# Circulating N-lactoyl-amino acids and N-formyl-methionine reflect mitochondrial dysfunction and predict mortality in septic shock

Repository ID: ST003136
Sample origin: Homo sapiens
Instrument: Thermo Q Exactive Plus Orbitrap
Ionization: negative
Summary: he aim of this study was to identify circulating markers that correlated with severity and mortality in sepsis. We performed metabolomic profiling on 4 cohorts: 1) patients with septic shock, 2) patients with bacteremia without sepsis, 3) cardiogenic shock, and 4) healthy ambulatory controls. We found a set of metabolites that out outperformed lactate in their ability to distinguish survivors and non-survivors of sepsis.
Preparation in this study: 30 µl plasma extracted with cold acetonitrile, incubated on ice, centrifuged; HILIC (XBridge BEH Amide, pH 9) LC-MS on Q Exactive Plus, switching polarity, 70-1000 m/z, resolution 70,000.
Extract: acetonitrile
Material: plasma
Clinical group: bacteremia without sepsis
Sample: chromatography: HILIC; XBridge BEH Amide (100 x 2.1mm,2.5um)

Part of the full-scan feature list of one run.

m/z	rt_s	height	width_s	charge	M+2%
238.994	327	4.8e5	14	-	-
132.946	327	3.7e5	17	-	-
158.982	327	2.5e5	7	-	-
214.955	327	2.1e5	20	-	-
201.017	327	1.6e5	16	-	-
141.955	327	7.3e4	7	-	-
113.001	327	7.2e4	5	-	-
434.948	328	6.0e5	12	1	19
604.865	328	6.0e5	14	-	-
256.947	328	4.9e5	19	-	-
648.853	328	4.4e5	15	-	-
338.929	328	4.4e5	14	-	-
237.952	328	4.0e5	13	-	-
436.906	328	2.9e5	14	-	-
650.851	328	2.7e5	15	-	-
532.925	328	2.4e5	7	-	-
435.905	328	2.3e5	8	-	-
980.742	328	2.1e5	7	-	-
534.884	328	2.1e5	6	-	-
340.927	328	1.9e5	12	-	-
293.919	328	1.8e5	15	-	-
240.952	328	1.7e5	16	-	-
122.960	328	1.6e5	12	-	-
735.799	328	1.6e5	6	1	-
982.737	328	1.4e5	8	-	-
510.885	328	1.3e5	9	-	-
592.831	328	1.2e5	14	-	-
533.882	328	1.1e5	12	-	-
391.896	328	1.1e5	15	-	-
296.919	328	1.1e5	16	-	-
88.238	328	1.0e5	13	-	-
491.860	328	9.9e4	17	-	-
328.900	328	8.5e4	13	-	-
72.100	328	6.8e4	7	-	-
112.732	328	5.3e4	9	-	-
454.919	329	6.8e5	13	-	-
97.977	329	5.4e5	12	-	-
552.896	329	5.0e5	12	1	-
842.830	329	4.6e5	9	1	57
882.765	329	4.0e5	10	-	-
531.883	329	3.3e5	9	-	-
454.900	329	3.0e5	14	-	-
884.765	329	2.7e5	13	-	-
143.970	329	2.4e5	17	-	-
650.875	329	2.2e5	10	-	-
606.864	329	2.0e5	14	-	-
690.809	329	1.8e5	9	-	-
630.902	329	1.6e5	9	-	-
748.851	329	1.5e5	10	-	-
134.944	329	1.4e5	16	-	-
71.878	329	1.4e5	6	-	-
788.785	329	1.2e5	9	-	-
940.807	329	1.1e5	10	-	-
158.067	329	9.8e4	7	-	-
314.931	329	9.4e4	17	-	-
644.800	329	8.1e4	19	-	-
632.861	329	7.2e4	6	-	-
114.982	329	6.9e4	7	-	-
353.170	329	6.7e4	7	-	-
984.724	329	5.8e4	9	-	-
160.968	330	2.3e5	20	-	-
258.964	330	2.3e5	7	-	-
139.000	330	1.4e5	17	-	-
438.904	330	1.1e5	10	-	-
742.778	330	9.6e4	16	-	-
489.873	330	8.5e4	9	-	-
76.315	330	4.8e4	10	-	-
157.013	331	5.5e5	14	-	-
228.028	331	5.1e5	7	-	-
156.978	331	4.5e5	16	-	-
157.005	331	4.5e5	9	-	-
776.890	331	3.2e5	5	-	-
91.053	331	3.2e5	6	-	-
344.969	331	2.3e5	5	-	-
159.998	331	2.2e5	19	-	-
254.954	331	1.9e5	13	-	-
171.006	331	1.4e5	15	-	-
629.860	331	1.3e5	9	-	-
579.926	331	1.2e5	5	-	-
914.801	331	1.0e5	5	-	-
288.984	331	9.9e4	8	-	-
388.978	331	8.7e4	5	-	-
434.910	331	8.5e4	10	-	-
159.056	331	8.5e4	13	-	-
479.949	333	6.6e5	5	-	-
223.062	333	6.5e5	5	-	-
172.012	333	6.3e5	5	-	-
514.995	333	5.9e5	5	-	-
440.948	333	5.5e5	6	-	-
173.053	333	5.4e5	7	-	-
283.994	333	5.2e5	6	-	-
220.061	333	4.4e5	3	-	-
191.007	333	3.7e5	5	-	-
538.925	333	3.3e5	5	-	-
319.041	333	3.3e5	5	-	-
577.925	333	3.2e5	5	-	-
718.848	333	3.1e5	5	-	-
484.938	333	2.9e5	3	-	-
414.008	333	2.8e5	5	-	-
680.914	333	2.7e5	5	-	-
170.033	333	2.7e5	6	-	-
215.044	333	2.6e5	5	-	-
175.012	333	2.6e5	6	-	-
93.055	333	2.5e5	6	-	-
147.017	333	2.3e5	6	-	-
244.994	333	2.2e5	5	-	-
424.917	333	2.1e5	6	-	-
383.969	333	2.1e5	5	-	-
620.870	333	1.9e5	5	-	-
326.940	333	1.9e5	5	-	-
442.946	333	1.7e5	5	-	-
675.902	333	1.6e5	6	-	-
582.914	333	1.6e5	6	-	-
778.888	333	1.4e5	6	-	-
486.955	333	1.4e5	6	-	-
339.961	333	1.4e5	6	-	-
367.966	333	1.3e5	5	-	-
453.906	333	9.3e4	14	-	-
352.724	333	7.2e4	13	-	-
258.945	333	6.4e4	14	-	-
124.040	333	6.0e4	12	-	-
354.924	334	5.2e5	15	-	-
260.076	334	2.6e5	5	-	-
423.994	334	1.9e5	5	-	-
412.907	334	1.6e5	13	-	-
115.984	334	1.0e5	20	-	-
213.961	334	8.1e4	19	-	-
649.856	334	7.7e4	15	-	-
394.895	334	6.3e4	14	-	-
312.823	334	5.2e4	21	-	-
427.011	335	1.6e5	5	-	-
329.035	335	1.6e5	5	-	-
168.078	335	1.2e5	9	-	-
158.922	335	7.9e4	15	-	-
492.855	336	2.6e5	19	-	-
156.970	337	4.1e5	16	-	-
116.978	337	2.8e5	20	-	-
87.045	337	1.3e5	12	-	-
201.124	337	1.1e5	8	-	-
356.923	337	1.1e5	17	-	-
102.020	337	5.3e4	8	-	-
105.038	338	3.4e5	7	-	-
411.982	338	2.5e5	5	-	-
157.021	338	1.9e5	7	-	-
267.090	338	1.7e5	6	-	-
238.093	338	1.6e5	7	-	-
394.859	338	1.5e5	8	-	-
425.130	338	1.3e5	5	-	-
181.986	338	1.1e5	6	-	-
157.123	338	8.7e4	7	-	-
144.067	338	7.7e4	8	-	-
590.812	338	7.4e4	10	-	-
492.836	338	6.7e4	12	-	-
141.955	338	6.2e4	6	-	-
129.092	338	5.7e4	13	-	-
450.845	338	5.1e4	6	-	-
110.025	338	4.0e4	6	-	-
146.082	340	6.6e5	6	-	-
199.001	340	5.0e5	5	-	-
73.030	340	4.9e5	17	-	-
221.031	340	2.9e5	6	-	-
212.160	340	2.7e5	5	-	-
116.960	340	2.7e5	8	-	-
314.005	340	2.6e5	5	-	-
265.075	340	2.2e5	6	-	-
318.096	340	2.0e5	5	-	-
239.077	340	1.6e5	6	-	-
271.114	340	1.4e5	12	-	-
277.134	340	1.3e5	6	-	-
394.955	340	1.3e5	5	-	-
215.015	340	1.1e5	6	-	-
149.046	340	9.7e4	5	-	-
97.965	340	9.3e4	20	-	-
120.017	340	9.0e4	5	-	-
244.113	340	9.0e4	13	-	-
726.745	340	7.4e4	8	-	-
150.056	340	7.2e4	5	-	-
162.049	340	5.2e4	5	-	-
104.044	340	5.2e4	7	-	-
125.036	340	3.6e4	6	-	-
252.892	341	5.0e5	8	-	-
72.009	341	3.5e5	7	-	-
298.114	341	3.1e5	5	-	-
350.869	341	2.6e5	9	-	-
304.134	341	2.4e5	5	-	-
196.926	341	2.2e5	9	-	-
202.012	341	1.5e5	5	-	-
448.846	341	1.3e5	8	-	-
254.891	341	9.2e4	7	-	-
177.040	341	7.5e4	6	-	-
192.957	341	7.4e4	5	-	-
132.020	341	5.2e4	10	-	-
293.176	341	4.4e4	6	-	-
94.981	342	5.4e5	5	-	-
218.007	342	3.3e5	4	-	-
236.861	342	3.3e5	6	-	-
160.949	342	2.4e5	7	-	-
296.882	342	1.6e5	7	-	-
334.838	342	1.4e5	5	-	-
109.041	342	8.2e4	9	-	-
106.041	342	8.1e4	5	-	-
154.062	342	7.0e4	5	-	-
434.948	343	4.6e5	5	-	-
172.002	343	4.2e5	5	-	-
111.020	343	8.4e4	10	-	-
487.001	345	6.1e5	5	-	-
170.043	345	4.7e5	5	-	-
362.033	345	2.4e5	7	-	-
114.019	345	2.1e5	24	-	-
754.973	347	6.5e5	6	-	-
650.052	347	6.2e5	5	-	-
524.995	347	5.7e5	7	-	-
70.339	347	5.5e5	5	-	-
537.016	347	5.3e5	31	-	-
648.046	347	4.7e5	5	-	-
304.847	347	3.9e5	18	-	-
113.993	347	3.4e5	9	-	-
732.055	347	3.2e5	6	-	-
895.017	347	3.1e5	7	-	-
758.967	347	3.0e5	14	-	-
918.979	347	2.9e5	7	-	-
118.969	347	2.5e5	24	-	-
446.063	347	1.9e5	7	-	-
116.972	348	6.3e5	31	-	-
127.997	348	5.9e5	33	-	-
308.031	348	3.6e5	32	-	-
836.976	348	3.5e5	10	-	-
79.451	348	2.8e5	6	-	-
623.982	348	2.7e5	9	-	-
787.988	348	2.0e5	6	-	-
799.046	348	2.0e5	18	-	-
768.521	348	1.8e5	6	-	-
73.002	348	1.4e5	7	-	-
305.200	349	4.9e5	7	-	-
768.020	349	4.1e5	11	-	-
891.024	349	4.0e5	6	-	-
727.018	349	3.8e5	14	2	-
97.027	349	3.1e5	7	-	-
705.985	349	3.0e5	13	-	-
171.027	349	2.7e5	8	-	-
289.011	349	2.3e5	16	-	-
932.026	349	2.3e5	9	-	-
222.982	349	2.1e5	20	-	-
729.975	349	1.8e5	11	-	-
183.064	349	1.7e5	9	-	-
223.058	349	1.5e5	15	-	-
691.194	349	1.4e5	14	-	-
717.043	350	5.9e5	15	-	-
305.051	350	3.1e5	30	-	-
616.019	350	2.9e5	17	-	-
986.010	350	2.6e5	11	-	-
174.037	350	2.4e5	26	-	-
891.526	350	1.9e5	7	-	-
371.014	350	1.4e5	10	-	-
70.451	350	1.2e5	10	-	-
862.003	351	4.7e5	11	-	-
962.050	351	2.6e5	17	-	-
305.083	351	1.8e5	9	-	-
534.017	352	4.2e5	18	-	-
106.986	352	3.5e5	32	-	-
97.027	352	3.2e5	10	-	-
914.984	352	2.8e5	15	-	-
142.015	352	2.1e5	10	-	-
91.030	352	1.9e5	16	-	-
701.022	352	1.8e5	10	-	-
305.047	353	6.1e5	31	-	-
223.035	353	4.5e5	11	-	-
387.060	353	3.3e5	30	-	-
79.451	353	3.2e5	14	-	-
280.978	353	1.8e5	10	-	-
71.166	353	1.1e5	13	-	-
331.050	355	6.8e5	6	-	-
141.042	355	6.7e5	7	-	-
128.035	355	4.9e5	7	-	-
904.008	355	4.6e5	13	-	-
495.056	355	4.1e5	5	-	-
801.086	355	3.5e5	5	-	-
222.910	355	3.3e5	18	-	-
780.502	355	3.0e5	10	-	-
304.995	355	2.3e5	16	-	-
386.774	355	2.2e5	23	-	-
305.056	355	1.8e5	9	-	-
387.074	355	1.4e5	15	-	-
387.005	356	5.4e5	21	-	-
751.481	356	3.9e5	29	-	-
739.501	356	3.6e5	20	-	-
838.042	356	3.4e5	9	-	-
686.017	356	3.1e5	13	-	-
616.496	356	3.0e5	16	-	-
874.487	356	2.2e5	7	-	-
73.002	356	2.0e5	9	-	-
272.012	356	1.4e5	7	-	-
305.204	357	4.4e5	11	-	-
469.057	357	4.3e5	26	-	-
809.022	357	4.1e5	15	-	-
223.132	357	4.0e5	16	-	-
96.759	357	3.1e5	31	-	-
619.019	357	2.9e5	29	-	-
920.045	357	2.9e5	14	-	-
472.037	357	2.8e5	26	-	-
879.545	357	2.5e5	14	-	-
387.283	357	2.4e5	18	-	-
400.071	357	2.1e5	10	-	-
715.072	357	2.0e5	9	-	-
140.991	358	6.8e5	7	-	-
141.031	358	6.0e5	13	-	-
318.068	358	3.9e5	8	-	-
821.503	358	2.6e5	11	-	-
140.905	358	2.5e5	18	-	-
340.050	358	2.3e5	8	-	-
258.047	358	2.3e5	11	-	-
208.020	358	2.0e5	5	-	-
207.008	358	1.6e5	8	-	-
517.060	359	5.6e5	7	-	-
432.048	359	5.6e5	7	-	-
211.030	359	3.6e5	6	-	-
599.064	359	3.6e5	6	-	-
514.050	359	3.3e5	7	-	-
172.033	359	2.6e5	6	-	-
659.001	359	2.6e5	30	-	-
126.017	359	2.2e5	9	-	-
676.991	359	2.0e5	17	-	-
838.544	359	1.3e5	9	-	-
100.010	360	3.6e5	17	-	-
295.052	360	3.0e5	8	-	-
128.005	360	2.5e5	31	-	-
710.480	360	1.9e5	11	-	-
636.043	360	1.4e5	7	-	-
155.033	361	3.2e5	32	-	-
377.055	361	3.1e5	5	-	-
329.987	361	1.6e5	8	-	-
483.058	363	4.9e5	3	-	-
401.055	364	4.1e5	5	-	-
118.041	364	1.9e5	7	-	-
185.076	364	1.4e5	8	-	-
73.030	365	5.2e5	36	-	-
179.056	365	2.1e5	6	-	-
94.981	365	1.1e5	8	-	-
250.031	366	6.2e5	6	-	-
256.091	366	5.6e5	5	-	-
286.973	366	3.8e5	9	-	-
228.049	366	2.7e5	6	-	-
222.907	366	2.5e5	6	-	-
938.945	366	1.3e5	15	-	-
545.972	367	3.1e5	13	-	-
171.027	367	1.8e5	18	-	-
575.494	368	4.5e5	9	-	-
553.013	368	3.2e5	31	-	-
183.013	368	2.7e5	26	-	-
681.960	368	2.1e5	9	-	-
595.491	368	1.9e5	13	-	-
533.991	369	5.1e5	9	-	-
803.961	369	4.3e5	10	-	-
838.041	369	4.0e5	6	-	-
592.028	369	3.9e5	25	-	-
721.958	369	3.2e5	20	-	-
897.508	369	2.5e5	31	-	-
891.023	369	2.3e5	6	-	-
741.005	369	2.1e5	26	-	-
108.007	369	2.0e5	34	-	-
255.233	369	1.9e5	36	-	-
117.259	369	1.7e5	30	-	-
657.498	371	5.5e5	8	-	-
698.499	371	5.4e5	6	-	-
635.991	371	4.7e5	8	-	-
873.983	371	4.4e5	7	-	-
669.479	371	4.4e5	9	-	-
832.983	371	4.1e5	8	-	-
76.257	371	4.1e5	31	-	-
860.994	371	3.7e5	8	-	-
821.504	371	3.4e5	6	-	-
914.985	371	3.2e5	5	-	-
140.009	371	2.3e5	8	-	-
802.952	371	2.3e5	11	-	-
331.000	371	2.1e5	10	-	-
82.114	371	2.0e5	29	-	-
897.945	371	1.9e5	9	-	-
328.000	371	1.9e5	21	-	-
720.949	371	1.6e5	12	-	-
701.022	371	1.5e5	11	-	-
101.011	371	1.5e5	20	-	-
96.009	371	1.4e5	39	-	-
778.992	372	5.8e5	11	-	-
81.991	372	4.9e5	13	-	-
768.020	372	4.5e5	6	-	-
686.017	372	4.5e5	6	-	-
809.021	372	4.2e5	6	-	-
727.019	372	4.0e5	6	2	-
645.016	372	3.7e5	7	-	-
884.956	372	2.9e5	20	-	-
932.026	372	2.2e5	7	-	-
815.943	372	1.8e5	13	-	-
768.521	372	1.8e5	6	-	-
354.016	372	1.7e5	15	-	-
862.002	373	6.6e5	7	-	-
594.990	373	6.5e5	8	-	-
411.991	373	5.7e5	30	-	-
534.017	373	4.7e5	9	-	-
710.480	373	4.2e5	8	-	-
885.963	373	3.9e5	8	-	-
